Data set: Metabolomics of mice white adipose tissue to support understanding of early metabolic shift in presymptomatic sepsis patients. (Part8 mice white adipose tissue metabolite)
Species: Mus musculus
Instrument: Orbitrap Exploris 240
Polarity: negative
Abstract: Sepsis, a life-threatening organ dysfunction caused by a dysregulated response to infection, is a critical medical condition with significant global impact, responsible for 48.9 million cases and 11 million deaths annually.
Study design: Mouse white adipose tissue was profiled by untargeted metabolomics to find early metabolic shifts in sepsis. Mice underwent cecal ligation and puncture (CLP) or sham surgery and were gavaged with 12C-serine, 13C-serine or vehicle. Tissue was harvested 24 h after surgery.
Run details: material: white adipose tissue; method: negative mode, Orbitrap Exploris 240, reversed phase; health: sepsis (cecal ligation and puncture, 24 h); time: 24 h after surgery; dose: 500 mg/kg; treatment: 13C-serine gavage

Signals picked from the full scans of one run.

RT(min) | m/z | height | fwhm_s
9.45 | 124.891 | 3.5e4 | 8
9.45 | 162.933 | 3.2e4 | 10
9.45 | 319.890 | 3.2e4 | 11
9.45 | 174.951 | 3.1e4 | 12
9.45 | 158.893 | 3.0e4 | 12
9.45 | 579.812 | 2.8e4 | 5
9.46 | 461.160 | 1.0e5 | 8
9.46 | 471.114 | 9.7e4 | 7
9.46 | 539.102 | 9.6e4 | 7
9.46 | 410.162 | 8.2e4 | 8
9.46 | 675.078 | 6.7e4 | 7
9.46 | 794.085 | 5.1e4 | 7
9.46 | 266.896 | 4.0e4 | 81
9.46 | 617.046 | 3.7e4 | 5
9.46 | 305.870 | 3.2e4 | 5
9.46 | 189.940 | 2.9e4 | 9
9.47 | 607.090 | 5.9e4 | 8
9.47 | 666.060 | 5.1e4 | 5
9.47 | 173.876 | 3.2e4 | 12
9.47 | 131.944 | 3.0e4 | 15
9.48 | 192.890 | 4.7e4 | 53
9.48 | 529.147 | 4.2e4 | 7
9.48 | 204.897 | 3.1e4 | 9
9.49 | 223.901 | 1.1e5 | 10
9.49 | 519.778 | 4.0e4 | 7
9.49 | 464.163 | 3.9e4 | 7
9.49 | 403.850 | 3.8e4 | 14
9.49 | 302.874 | 3.4e4 | 7
9.49 | 517.779 | 3.4e4 | 24
9.50 | 157.863 | 3.2e4 | 12
9.50 | 793.691 | 3.0e4 | 7
9.51 | 241.914 | 5.9e4 | 22
9.51 | 511.827 | 5.7e4 | 60
9.51 | 175.962 | 5.0e4 | 12
9.51 | 271.874 | 4.4e4 | 59
9.51 | 114.949 | 3.0e4 | 10
9.51 | 328.891 | 2.8e4 | 8
9.53 | 591.987 | 6.3e4 | 4
9.53 | 206.855 | 5.7e4 | 71
9.53 | 238.858 | 5.4e4 | 63
9.53 | 325.907 | 4.1e4 | 7
9.54 | 155.897 | 4.4e4 | 49
9.54 | 102.957 | 2.9e4 | 3
9.55 | 617.358 | 1.1e5 | 4
9.55 | 616.768 | 4.3e4 | 3
9.55 | 669.750 | 4.0e4 | 33
9.56 | 223.901 | 1.0e5 | 4
9.56 | 159.008 | 3.1e4 | 20
9.57 | 462.878 | 8.3e4 | 48
9.57 | 219.950 | 8.2e4 | 7
9.57 | 89.941 | 3.6e4 | 22
9.57 | 159.887 | 3.5e4 | 34
9.57 | 236.920 | 3.4e4 | 17
9.57 | 538.801 | 3.3e4 | 10
9.57 | 550.799 | 3.3e4 | 9
9.57 | 117.000 | 3.2e4 | 13
9.57 | 306.908 | 3.2e4 | 13
9.57 | 617.768 | 3.1e4 | 9
9.57 | 398.887 | 2.9e4 | 22
9.58 | 661.384 | 6.7e4 | 3
9.58 | 556.817 | 5.1e4 | 50
9.58 | 690.749 | 4.1e4 | 35
9.58 | 121.923 | 3.9e4 | 60
9.58 | 182.902 | 3.3e4 | 16
9.58 | 437.814 | 2.8e4 | 12
9.59 | 393.894 | 5.4e4 | 80
9.59 | 199.887 | 4.8e4 | 39
9.59 | 330.899 | 3.4e4 | 32
9.59 | 248.922 | 3.2e4 | 7
9.59 | 320.833 | 3.2e4 | 18
9.60 | 297.925 | 4.6e4 | 43
9.60 | 154.974 | 3.0e4 | 12
9.61 | 219.951 | 9.3e4 | 10
9.61 | 507.876 | 4.6e4 | 58
9.61 | 390.873 | 3.6e4 | 6
9.61 | 187.098 | 3.2e4 | 8
9.61 | 162.934 | 3.1e4 | 5
9.62 | 102.934 | 7.4e4 | 5
9.62 | 339.807 | 5.7e4 | 73
9.62 | 705.410 | 5.2e4 | 5
9.62 | 256.921 | 3.2e4 | 13
9.63 | 189.889 | 3.8e4 | 25
9.63 | 541.824 | 3.6e4 | 20
9.63 | 357.922 | 3.5e4 | 33
9.63 | 119.033 | 3.1e4 | 37
9.65 | 468.816 | 4.4e4 | 9
9.65 | 221.842 | 3.5e4 | 51
9.65 | 285.853 | 3.3e4 | 14
9.65 | 327.906 | 3.2e4 | 5
9.65 | 394.817 | 3.0e4 | 22
9.66 | 164.895 | 4.4e4 | 26
9.66 | 146.884 | 4.2e4 | 28
9.66 | 756.740 | 3.2e4 | 9
9.66 | 744.784 | 3.2e4 | 8
9.66 | 539.825 | 3.0e4 | 8
9.68 | 223.901 | 1.1e5 | 9
9.68 | 414.851 | 3.9e4 | 9
9.68 | 176.949 | 3.4e4 | 27
9.68 | 324.908 | 3.3e4 | 14
9.68 | 483.792 | 3.2e4 | 15
9.68 | 218.952 | 3.1e4 | 22
9.69 | 270.971 | 4.3e4 | 72
9.69 | 678.797 | 3.7e4 | 4
9.69 | 124.891 | 3.4e4 | 24
9.69 | 165.894 | 3.2e4 | 9
9.69 | 355.850 | 2.9e4 | 7
9.70 | 619.767 | 5.2e4 | 123
9.71 | 294.954 | 4.9e4 | 46
9.71 | 556.720 | 3.7e4 | 22
9.71 | 582.881 | 3.3e4 | 12
9.72 | 132.923 | 3.4e4 | 10
9.72 | 403.849 | 3.1e4 | 5
9.73 | 224.909 | 4.7e4 | 58
9.73 | 178.961 | 3.0e4 | 10
9.74 | 464.163 | 2.9e4 | 7
9.75 | 471.327 | 5.3e4 | 3
9.75 | 204.897 | 3.3e4 | 16
9.75 | 522.776 | 3.1e4 | 10
9.78 | 233.890 | 4.3e4 | 47
9.78 | 463.889 | 4.0e4 | 10
9.78 | 149.004 | 3.8e4 | 70
9.78 | 157.863 | 3.3e4 | 22
9.78 | 778.711 | 3.1e4 | 9
9.78 | 251.914 | 3.0e4 | 13
9.79 | 102.934 | 7.1e4 | 8
9.79 | 288.937 | 4.3e4 | 34
9.79 | 346.864 | 4.3e4 | 122
9.79 | 518.831 | 4.0e4 | 43
9.79 | 264.889 | 3.7e4 | 40
9.79 | 417.849 | 3.4e4 | 10
9.79 | 330.827 | 3.1e4 | 16
9.79 | 276.896 | 3.1e4 | 4
9.80 | 219.950 | 8.6e4 | 5
9.80 | 147.947 | 4.4e4 | 17
9.80 | 191.946 | 3.1e4 | 10
9.80 | 319.890 | 3.0e4 | 8
9.80 | 202.929 | 2.9e4 | 6
9.81 | 407.187 | 2.9e4 | 5
9.81 | 102.957 | 2.8e4 | 5
9.82 | 209.919 | 5.0e4 | 13
9.82 | 582.881 | 3.3e4 | 9
9.82 | 306.859 | 3.3e4 | 7
9.82 | 372.900 | 3.1e4 | 8
9.82 | 261.881 | 3.1e4 | 11
9.82 | 187.098 | 2.8e4 | 9
9.83 | 223.901 | 9.9e4 | 10
9.83 | 451.808 | 4.3e4 | 42
9.83 | 744.784 | 3.4e4 | 17
9.83 | 324.908 | 3.3e4 | 4
9.84 | 489.825 | 5.0e4 | 122
9.84 | 172.894 | 4.7e4 | 58
9.84 | 344.864 | 3.8e4 | 16
9.84 | 535.807 | 3.3e4 | 4
9.84 | 483.792 | 3.2e4 | 9
9.84 | 236.879 | 3.1e4 | 5
9.85 | 278.890 | 5.2e4 | 81
9.85 | 353.212 | 4.7e4 | 3
9.85 | 678.796 | 4.3e4 | 31
9.85 | 468.816 | 4.1e4 | 11
9.85 | 83.931 | 3.6e4 | 36
9.85 | 114.949 | 3.5e4 | 6
9.85 | 260.902 | 3.2e4 | 10
9.86 | 126.874 | 5.6e4 | 62
9.86 | 250.884 | 4.8e4 | 110
9.86 | 325.907 | 4.0e4 | 88
9.86 | 216.870 | 3.2e4 | 26
9.86 | 790.696 | 3.0e4 | 7
9.86 | 214.926 | 2.9e4 | 12
9.87 | 672.780 | 4.3e4 | 31
9.87 | 130.984 | 3.9e4 | 16
9.87 | 756.741 | 3.8e4 | 10
9.87 | 588.820 | 3.4e4 | 6
9.87 | 384.874 | 2.9e4 | 14
9.89 | 550.799 | 4.2e4 | 11
9.89 | 464.163 | 3.8e4 | 5
9.89 | 530.792 | 3.5e4 | 21
9.89 | 673.742 | 3.4e4 | 8
9.89 | 617.767 | 3.4e4 | 13
9.89 | 330.899 | 3.2e4 | 6
9.89 | 203.074 | 3.1e4 | 17
9.90 | 616.768 | 4.0e4 | 11
9.91 | 102.934 | 7.1e4 | 7
9.91 | 175.961 | 5.2e4 | 26
9.91 | 557.871 | 3.5e4 | 9
9.91 | 397.139 | 3.5e4 | 7
9.92 | 274.960 | 4.7e4 | 74
9.92 | 181.907 | 3.2e4 | 16
9.92 | 290.890 | 3.2e4 | 5
9.92 | 611.717 | 2.9e4 | 7
9.92 | 594.839 | 2.9e4 | 7
9.93 | 556.720 | 3.8e4 | 24
9.93 | 123.911 | 2.9e4 | 7
9.94 | 219.951 | 9.5e4 | 11
9.94 | 186.853 | 3.0e4 | 6
9.95 | 390.873 | 4.7e4 | 19
9.95 | 223.951 | 3.8e4 | 16
9.95 | 292.883 | 3.4e4 | 10
9.96 | 405.193 | 5.0e4 | 3
9.96 | 228.897 | 3.6e4 | 6
9.96 | 517.780 | 3.5e4 | 9
9.96 | 162.934 | 3.4e4 | 6
9.97 | 306.908 | 3.5e4 | 21
9.97 | 538.801 | 3.5e4 | 4
9.97 | 398.887 | 3.1e4 | 5
9.98 | 619.016 | 5.9e4 | 3
9.98 | 327.906 | 3.7e4 | 27
9.98 | 585.981 | 3.7e4 | 3
9.98 | 790.695 | 3.7e4 | 5
9.98 | 204.974 | 3.3e4 | 10
9.98 | 321.872 | 3.0e4 | 10
9.98 | 324.908 | 2.9e4 | 4
9.99 | 452.923 | 4.1e4 | 78
9.99 | 355.849 | 3.4e4 | 11
10.01 | 591.762 | 2.8e4 | 13
10.02 | 164.895 | 4.3e4 | 15
10.02 | 256.921 | 3.2e4 | 7
10.02 | 117.000 | 3.2e4 | 19
10.03 | 89.941 | 3.9e4 | 18
10.04 | 407.188 | 1.3e5 | 6
10.04 | 219.951 | 1.1e5 | 6
10.04 | 475.175 | 6.4e4 | 5
10.04 | 485.131 | 4.9e4 | 10
10.04 | 186.934 | 4.7e4 | 34
10.04 | 424.178 | 4.6e4 | 3
10.04 | 130.984 | 3.5e4 | 14
10.04 | 290.890 | 3.2e4 | 16
10.05 | 341.076 | 8.3e4 | 3
10.05 | 141.936 | 4.4e4 | 20
10.05 | 756.740 | 4.3e4 | 26
10.05 | 553.117 | 4.1e4 | 5
10.05 | 248.922 | 4.1e4 | 33
10.05 | 318.070 | 3.6e4 | 3
10.05 | 147.935 | 3.1e4 | 5
10.05 | 179.903 | 3.0e4 | 12
10.06 | 102.934 | 7.3e4 | 5
10.06 | 390.098 | 6.5e4 | 3
10.06 | 158.939 | 4.5e4 | 33
10.06 | 370.041 | 3.9e4 | 3
10.06 | 579.813 | 3.5e4 | 20
10.06 | 403.849 | 3.5e4 | 10
10.06 | 141.868 | 2.9e4 | 9
10.07 | 264.889 | 3.8e4 | 30
10.07 | 667.705 | 3.4e4 | 8
10.07 | 330.899 | 2.9e4 | 5
10.08 | 223.901 | 1.2e5 | 18
10.08 | 219.951 | 8.7e4 | 3
10.09 | 308.864 | 4.4e4 | 45
10.09 | 159.887 | 3.4e4 | 12
10.09 | 204.897 | 2.9e4 | 13
10.10 | 598.854 | 4.3e4 | 150
10.10 | 654.806 | 3.7e4 | 38
10.10 | 214.880 | 3.4e4 | 11
10.11 | 119.033 | 3.3e4 | 4
10.13 | 102.933 | 7.3e4 | 7
10.13 | 384.935 | 5.2e4 | 173
10.13 | 328.890 | 3.4e4 | 6
10.13 | 314.848 | 3.3e4 | 7
10.14 | 251.938 | 4.3e4 | 79
10.14 | 493.819 | 3.9e4 | 6
10.14 | 133.904 | 3.6e4 | 76
10.14 | 539.826 | 3.2e4 | 15
10.14 | 494.815 | 2.8e4 | 10
10.15 | 181.907 | 3.3e4 | 6
10.15 | 414.851 | 3.0e4 | 41
10.15 | 527.809 | 3.0e4 | 4
10.17 | 579.812 | 3.3e4 | 4
10.18 | 519.779 | 3.7e4 | 34
10.18 | 220.945 | 3.2e4 | 5
10.18 | 261.881 | 2.8e4 | 6
10.19 | 189.889 | 3.7e4 | 26
10.19 | 218.868 | 3.4e4 | 5
10.19 | 611.717 | 3.3e4 | 5
10.20 | 766.696 | 3.5e4 | 13
10.20 | 149.004 | 2.9e4 | 9
10.21 | 669.749 | 5.1e4 | 70
10.21 | 302.874 | 3.7e4 | 49
10.21 | 166.994 | 3.1e4 | 20
10.22 | 426.104 | 3.5e4 | 9
10.22 | 538.801 | 3.4e4 | 18
10.22 | 394.818 | 3.0e4 | 14
10.23 | 517.780 | 2.9e4 | 13
10.23 | 630.765 | 2.9e4 | 5
10.25 | 102.933 | 7.2e4 | 6
10.25 | 285.853 | 3.5e4 | 34
10.25 | 147.935 | 3.1e4 | 6
10.26 | 124.891 | 5.1e4 | 7
10.26 | 860.678 | 4.3e4 | 12
10.26 | 306.908 | 3.7e4 | 7
10.26 | 293.179 | 3.7e4 | 21
10.26 | 481.793 | 3.1e4 | 6
10.26 | 244.884 | 2.9e4 | 5
10.27 | 176.949 | 3.8e4 | 58
10.27 | 778.711 | 3.4e4 | 16
10.28 | 241.914 | 5.6e4 | 12
10.28 | 174.926 | 4.4e4 | 123
10.28 | 174.952 | 4.1e4 | 52
10.28 | 171.947 | 4.0e4 | 8
10.28 | 114.949 | 3.7e4 | 5
10.28 | 86.947 | 3.5e4 | 11
10.28 | 201.866 | 3.5e4 | 11
10.28 | 488.780 | 3.4e4 | 5
10.28 | 309.174 | 3.0e4 | 3
10.29 | 219.951 | 9.6e4 | 14
10.29 | 308.864 | 5.6e4 | 6
10.29 | 673.742 | 4.3e4 | 38
10.29 | 342.854 | 4.3e4 | 77
10.29 | 544.818 | 3.8e4 | 27
10.29 | 191.946 | 3.4e4 | 20
10.29 | 187.098 | 3.2e4 | 34
10.29 | 768.693 | 3.2e4 | 6
10.29 | 320.834 | 3.1e4 | 16
10.29 | 189.940 | 2.8e4 | 6
10.30 | 299.259 | 4.7e4 | 5
10.30 | 463.890 | 3.4e4 | 16
10.31 | 657.717 | 3.1e4 | 5
10.31 | 199.894 | 3.0e4 | 8
10.32 | 186.888 | 4.1e4 | 69
10.32 | 679.705 | 3.5e4 | 28
10.32 | 260.902 | 3.3e4 | 16
10.32 | 348.839 | 3.3e4 | 17
10.32 | 117.000 | 3.2e4 | 20
10.33 | 223.901 | 1.2e5 | 17
10.33 | 246.908 | 3.3e4 | 20
10.33 | 538.826 | 3.3e4 | 5
10.33 | 261.881 | 3.1e4 | 6
10.33 | 507.834 | 3.1e4 | 6
10.34 | 119.033 | 3.1e4 | 11
10.36 | 305.870 | 5.2e4 | 309
10.36 | 266.896 | 4.7e4 | 6
10.36 | 178.904 | 4.5e4 | 36
10.36 | 221.842 | 4.5e4 | 12
10.36 | 256.868 | 3.8e4 | 38
10.36 | 748.723 | 3.5e4 | 5
10.36 | 123.911 | 3.3e4 | 18
10.37 | 515.823 | 5.3e4 | 157
10.37 | 181.908 | 3.4e4 | 9
10.37 | 214.880 | 3.4e4 | 4
10.38 | 102.933 | 6.2e4 | 5
10.38 | 468.816 | 3.6e4 | 28
10.38 | 522.777 | 3.3e4 | 5
10.38 | 372.901 | 3.1e4 | 11
10.38 | 236.920 | 3.0e4 | 25
10.39 | 147.942 | 3.5e4 | 56
10.39 | 550.799 | 3.5e4 | 7
10.39 | 403.849 | 3.3e4 | 16
10.39 | 483.792 | 3.2e4 | 13
10.39 | 89.005 | 3.0e4 | 5
10.40 | 219.951 | 9.1e4 | 9
10.40 | 790.696 | 3.5e4 | 14
10.40 | 159.887 | 3.3e4 | 5
10.40 | 149.004 | 3.2e4 | 11
10.41 | 557.813 | 4.0e4 | 3
10.41 | 530.792 | 3.4e4 | 9
10.41 | 202.929 | 3.0e4 | 20
10.42 | 556.720 | 4.5e4 | 16
10.42 | 477.779 | 2.9e4 | 11
10.43 | 189.940 | 3.8e4 | 5
10.43 | 147.935 | 3.4e4 | 14
10.43 | 292.883 | 3.0e4 | 28
10.44 | 200.859 | 1.0e5 | 4
10.44 | 127.942 | 4.7e4 | 74
10.44 | 349.903 | 4.6e4 | 188
10.44 | 132.923 | 4.3e4 | 29
10.44 | 312.837 | 4.2e4 | 6
10.44 | 209.919 | 3.8e4 | 17
10.44 | 146.884 | 3.6e4 | 42
10.44 | 165.894 | 3.4e4 | 9
10.44 | 594.838 | 3.4e4 | 11
10.44 | 218.868 | 2.8e4 | 11
10.45 | 624.707 | 4.5e4 | 27
10.45 | 218.952 | 4.3e4 | 57
10.45 | 617.768 | 3.8e4 | 24
10.45 | 114.949 | 2.9e4 | 6
10.45 | 256.921 | 2.8e4 | 3
10.47 | 407.879 | 4.4e4 | 26
10.47 | 342.854 | 4.1e4 | 22
10.47 | 182.902 | 4.1e4 | 24
10.47 | 204.974 | 3.1e4 | 11
10.47 | 611.717 | 2.8e4 | 16
10.48 | 224.909 | 5.2e4 | 41
10.48 | 262.858 | 3.8e4 | 4
10.48 | 306.925 | 3.5e4 | 10
10.48 | 535.807 | 3.2e4 | 10
10.48 | 309.174 | 3.0e4 | 6
10.49 | 223.901 | 1.3e5 | 15
10.49 | 192.890 | 4.7e4 | 105
10.49 | 452.923 | 3.7e4 | 17
10.49 | 284.878 | 3.6e4 | 9
10.49 | 507.876 | 3.3e4 | 22
10.49 | 321.872 | 3.1e4 | 11
10.49 | 579.812 | 2.9e4 | 11
10.49 | 154.974 | 2.9e4 | 3
10.49 | 227.887 | 2.9e4 | 4
10.49 | 251.914 | 2.8e4 | 8
10.50 | 496.790 | 4.2e4 | 68
10.50 | 221.842 | 3.4e4 | 4
10.50 | 131.944 | 3.0e4 | 22
10.51 | 126.874 | 4.4e4 | 76
10.51 | 357.922 | 4.2e4 | 67
10.51 | 100.953 | 3.7e4 | 14
